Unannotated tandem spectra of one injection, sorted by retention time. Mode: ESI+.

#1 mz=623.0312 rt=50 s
* 331.9557(174)
* 393.9723(272)
* 413.9745(150)
* 415.9747(161)
* 455.9851(197)
* 475.9907(255)
* 477.9900(434)
* 540.0065(999)
* 558.0191(330)
* 623.0325(969)

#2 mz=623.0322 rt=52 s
* 331.9521(136)
* 393.9700(198)
* 413.9790(146)
* 415.9713(136)
* 455.9850(196)
* 475.9963(202)
* 477.9886(403)
* 540.0091(999)
* 558.0184(352)
* 623.0312(962)

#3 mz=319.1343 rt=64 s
* 145.0991(66)
* 173.1015(68)
* 185.0514(66)
* 245.2265(64)
* 249.1784(73)
* 261.1307(286)
* 262.1397(63)
* 287.2383(93)
* 303.1008(99)
* 319.1371(999)

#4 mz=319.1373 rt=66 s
* 109.0313(46)
* 115.0820(48)
* 141.0998(45)
* 150.0849(51)
* 245.2189(87)
* 261.1138(131)
* 261.1342(222)
* 262.1450(67)
* 317.1083(45)
* 319.1374(999)

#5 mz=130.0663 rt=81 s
* 103.0361(43)
* 103.0556(172)
* 104.0601(42)
* 130.0649(999)

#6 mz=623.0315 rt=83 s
* 331.9528(149)
* 393.9703(267)
* 413.9787(176)
* 415.9731(154)
* 455.9858(199)
* 475.9959(251)
* 477.9911(412)
* 540.0060(999)
* 558.0184(317)
* 623.0331(861)

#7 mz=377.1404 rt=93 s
* 98.0568(47)
* 149.0259(110)
* 154.0864(66)
* 197.0870(54)
* 242.1511(50)
* 302.0559(54)
* 319.1334(999)
* 320.1339(58)
* 377.1391(873)

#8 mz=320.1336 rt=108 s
* 109.1002(136)
* 145.1037(139)
* 147.1217(131)
* 161.1323(142)
* 254.0820(128)
* 261.0935(244)
* 261.1300(999)
* 262.1112(148)
* 262.1395(419)
* 263.1406(173)

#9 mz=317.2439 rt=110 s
* 133.1048(155)
* 149.0589(125)
* 165.0510(108)
* 171.0896(114)
* 198.1252(100)
* 203.1795(115)
* 210.0954(140)
* 224.0845(101)
* 261.1293(999)
* 262.1338(107)

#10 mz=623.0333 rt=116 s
* 331.9512(109)
* 393.9702(212)
* 413.9747(166)
* 415.9723(154)
* 455.9876(198)
* 475.9967(236)
* 477.9896(384)
* 540.0071(999)
* 558.0158(323)
* 623.0310(884)

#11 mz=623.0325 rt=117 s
* 331.9521(143)
* 393.9691(228)
* 413.9767(135)
* 415.9745(149)
* 455.9885(173)
* 475.9956(228)
* 477.9895(412)
* 540.0044(999)
* 558.0153(336)
* 623.0337(920)

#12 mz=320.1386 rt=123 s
* 105.0656(80)
* 126.0567(61)
* 161.0982(81)
* 260.0966(59)
* 261.1309(999)
* 262.1068(72)
* 262.1406(120)
* 269.2326(91)
* 287.2288(61)
* 320.1420(398)

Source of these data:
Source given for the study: animalia
Instrument: maXis
Preparation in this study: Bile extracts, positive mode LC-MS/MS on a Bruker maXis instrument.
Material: bile
Method: positive mode LC-MS/MS, maXis
Data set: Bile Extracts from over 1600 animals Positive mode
